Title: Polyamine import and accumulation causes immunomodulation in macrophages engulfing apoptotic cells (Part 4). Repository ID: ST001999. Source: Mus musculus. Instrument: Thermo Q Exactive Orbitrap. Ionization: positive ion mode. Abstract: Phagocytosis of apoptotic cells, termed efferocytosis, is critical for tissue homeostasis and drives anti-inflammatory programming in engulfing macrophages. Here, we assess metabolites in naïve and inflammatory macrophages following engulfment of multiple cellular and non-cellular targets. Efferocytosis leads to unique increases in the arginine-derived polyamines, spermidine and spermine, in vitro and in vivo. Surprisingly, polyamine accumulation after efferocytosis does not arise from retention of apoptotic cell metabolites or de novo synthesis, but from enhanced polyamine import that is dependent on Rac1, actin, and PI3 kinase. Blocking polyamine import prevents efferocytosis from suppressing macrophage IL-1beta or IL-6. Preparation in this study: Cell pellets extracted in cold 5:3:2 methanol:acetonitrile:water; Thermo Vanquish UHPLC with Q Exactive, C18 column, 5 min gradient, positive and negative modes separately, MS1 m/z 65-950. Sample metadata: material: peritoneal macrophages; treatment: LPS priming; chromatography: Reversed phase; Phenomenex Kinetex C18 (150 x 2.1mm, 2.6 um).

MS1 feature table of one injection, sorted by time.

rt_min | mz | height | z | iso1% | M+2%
1.81 | 213.112 | 1.2e5 | - | - | -
1.81 | 195.138 | 1.1e5 | - | - | -
1.81 | 155.990 | 1.1e5 | - | - | -
1.81 | 182.962 | 1.0e5 | - | - | -
1.81 | 89.009 | 9.4e4 | - | - | -
1.81 | 332.205 | 9.3e4 | - | - | -
1.81 | 244.154 | 8.3e4 | - | - | -
1.81 | 151.075 | 8.0e4 | - | - | -
1.81 | 276.180 | 7.8e4 | - | - | -
1.81 | 129.102 | 5.8e4 | - | - | -
1.82 | 130.522 | 4.8e5 | - | - | -
1.82 | 100.112 | 2.1e5 | - | - | -
1.82 | 137.107 | 6.9e4 | - | - | -
1.82 | 151.035 | 6.8e4 | - | - | -
1.82 | 212.143 | 1.2e6 | 1 | 16 | 8
1.82 | 90.092 | 9.1e5 | - | - | -
1.82 | 181.988 | 4.4e5 | - | - | -
1.82 | 183.010 | 4.3e5 | - | - | -
1.82 | 91.505 | 4.0e5 | - | - | -
1.82 | 112.520 | 3.8e5 | - | - | -
1.82 | 153.993 | 3.3e5 | - | - | -
1.82 | 237.019 | 2.9e5 | - | - | -
1.82 | 116.524 | 2.6e5 | - | - | -
1.82 | 273.167 | 2.0e5 | - | - | -
1.82 | 316.211 | 1.6e5 | - | - | -
1.82 | 354.931 | 1.3e5 | - | - | -
1.82 | 207.017 | 1.3e5 | - | - | -
1.82 | 169.122 | 1.2e5 | - | - | -
1.82 | 296.242 | 1.2e5 | - | - | -
1.82 | 219.975 | 1.0e5 | - | - | -
1.82 | 79.022 | 9.6e4 | - | - | -
1.82 | 150.102 | 8.2e4 | - | - | -
1.82 | 151.086 | 8.0e4 | - | - | -
1.82 | 134.071 | 7.4e4 | - | - | -
1.82 | 162.102 | 7.3e4 | - | - | -
1.82 | 222.112 | 6.9e4 | - | - | -
1.83 | 181.014 | 9.6e5 | - | - | -
1.83 | 218.211 | 5.9e5 | - | - | -
1.83 | 215.983 | 5.9e5 | - | - | -
1.83 | 198.017 | 5.8e5 | - | - | -
1.83 | 224.011 | 5.7e5 | - | - | -
1.83 | 111.092 | 5.7e5 | - | - | -
1.83 | 116.107 | 5.1e5 | - | - | -
1.83 | 251.185 | 4.6e5 | - | - | -
1.83 | 130.533 | 3.9e5 | - | - | -
1.83 | 213.982 | 3.6e5 | - | - | -
1.83 | 217.979 | 3.5e5 | - | - | -
1.83 | 182.022 | 2.4e5 | - | - | -
1.83 | 182.190 | 2.1e5 | - | - | -
1.83 | 123.049 | 2.0e5 | - | - | -
1.83 | 214.011 | 2.0e5 | - | - | -
1.83 | 294.190 | 1.9e5 | - | - | -
1.83 | 291.227 | 1.9e5 | - | - | -
1.83 | 224.987 | 1.9e5 | - | - | -
1.83 | 139.123 | 1.9e5 | - | - | -
1.83 | 112.518 | 1.7e5 | - | - | -
1.83 | 197.117 | 1.7e5 | - | - | -
1.83 | 149.082 | 1.7e5 | - | - | -
1.83 | 300.277 | 1.5e5 | - | - | -
1.83 | 288.180 | 1.5e5 | - | - | -
1.83 | 318.227 | 1.4e5 | - | - | -
1.83 | 221.993 | 1.1e5 | - | - | -
1.83 | 352.232 | 1.1e5 | - | - | -
1.83 | 308.206 | 1.1e5 | - | - | -
1.83 | 184.017 | 1.1e5 | - | - | -
1.83 | 353.115 | 1.1e5 | - | - | -
1.83 | 326.936 | 1.1e5 | - | - | -
1.83 | 87.092 | 1.0e5 | - | - | -
1.83 | 348.237 | 1.0e5 | - | - | -
1.83 | 138.102 | 1.0e5 | - | - | -
1.83 | 391.284 | 9.8e4 | - | - | -
1.83 | 230.004 | 8.7e4 | - | - | -
1.83 | 325.247 | 8.3e4 | - | - | -
1.83 | 216.007 | 7.9e4 | - | - | -
1.83 | 250.146 | 7.8e4 | - | - | -
1.83 | 289.211 | 7.7e4 | - | - | -
1.83 | 213.141 | 8.0e5 | 1 | 12 | -
1.83 | 198.148 | 6.5e5 | - | - | -
1.83 | 216.159 | 6.2e5 | - | - | -
1.83 | 261.217 | 3.2e5 | - | - | -
1.83 | 143.154 | 1.1e5 | - | - | -
1.83 | 323.205 | 9.0e4 | - | - | -
1.83 | 340.232 | 7.9e4 | - | - | -
1.83 | 135.117 | 6.0e4 | - | - | -
1.84 | 110.522 | 9.4e5 | - | - | -
1.84 | 69.046 | 4.3e5 | - | - | -
1.84 | 133.530 | 3.9e5 | - | - | -
1.84 | 341.242 | 3.5e5 | - | - | -
1.84 | 108.023 | 2.6e5 | - | - | -
1.84 | 418.326 | 2.0e5 | - | - | -
1.84 | 153.054 | 1.4e5 | - | - | -
1.84 | 136.087 | 1.3e5 | - | - | -
1.84 | 332.242 | 8.1e4 | - | - | -
1.84 | 136.062 | 6.8e4 | - | - | -
1.84 | 102.067 | 3.0e5 | - | - | -
1.84 | 390.284 | 2.6e5 | - | - | -
1.84 | 133.033 | 2.5e5 | - | - | -
1.84 | 194.117 | 2.5e5 | - | - | -
1.84 | 219.138 | 1.4e5 | - | - | -
1.84 | 228.159 | 1.4e5 | - | - | -
